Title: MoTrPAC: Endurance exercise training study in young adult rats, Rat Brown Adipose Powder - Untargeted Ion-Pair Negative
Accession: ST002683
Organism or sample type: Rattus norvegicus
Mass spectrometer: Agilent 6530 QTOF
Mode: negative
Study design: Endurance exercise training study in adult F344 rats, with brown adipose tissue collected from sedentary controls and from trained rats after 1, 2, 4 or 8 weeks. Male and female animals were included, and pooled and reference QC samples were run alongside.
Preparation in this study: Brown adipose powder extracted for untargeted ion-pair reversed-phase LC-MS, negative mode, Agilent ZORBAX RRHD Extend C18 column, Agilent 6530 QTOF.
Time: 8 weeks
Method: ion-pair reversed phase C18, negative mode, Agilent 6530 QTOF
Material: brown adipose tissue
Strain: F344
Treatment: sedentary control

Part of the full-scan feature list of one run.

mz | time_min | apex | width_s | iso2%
320.077 | 1.43 | 2.6e3 | 11 | -
488.154 | 1.43 | 2.5e3 | 7 | -
279.074 | 1.45 | 1.1e4 | 8 | -
255.132 | 1.45 | 1.0e4 | 7 | -
99.010 | 1.45 | 5.5e3 | 8 | -
130.945 | 1.45 | 4.6e3 | 9 | -
412.118 | 1.45 | 4.5e3 | 6 | -
431.095 | 1.45 | 4.4e3 | 8 | -
418.137 | 1.45 | 4.2e3 | 7 | -
355.060 | 1.45 | 4.0e3 | 10 | -
436.059 | 1.45 | 3.3e3 | 8 | -
260.150 | 1.45 | 2.9e3 | 6 | -
343.163 | 1.45 | 2.7e3 | 6 | -
346.056 | 1.45 | 2.7e3 | 15 | -
214.182 | 1.45 | 2.6e3 | 7 | -
452.071 | 1.45 | 2.4e3 | 7 | -
145.014 | 1.45 | 2.3e3 | 10 | -
284.092 | 1.45 | 2.3e3 | 10 | -
198.075 | 1.46 | 7.6e3 | 10 | -
413.124 | 1.46 | 4.4e3 | 8 | -
226.084 | 1.46 | 3.5e3 | 6 | -
232.012 | 1.46 | 3.3e3 | 10 | -
494.121 | 1.46 | 2.9e3 | 7 | -
434.104 | 1.46 | 2.6e3 | 6 | -
313.011 | 1.46 | 2.4e3 | 9 | -
274.061 | 1.48 | 9.2e3 | 8 | -
356.064 | 1.48 | 5.2e3 | 10 | -
292.034 | 1.48 | 4.8e3 | 10 | -
61.990 | 1.48 | 4.0e3 | 7 | -
377.043 | 1.48 | 3.5e3 | 10 | -
361.078 | 1.48 | 3.1e3 | 10 | -
495.126 | 1.48 | 3.0e3 | 8 | -
374.037 | 1.50 | 4.6e3 | 9 | -
438.067 | 1.50 | 2.5e3 | 10 | -
236.972 | 1.51 | 3.5e3 | 13 | -
456.040 | 1.51 | 3.1e3 | 10 | -
458.041 | 1.51 | 2.4e3 | 10 | -
486.079 | 1.53 | 2.7e3 | 15 | -
442.073 | 1.55 | 2.5e3 | 10 | -
323.078 | 1.58 | 7.2e3 | 16 | -
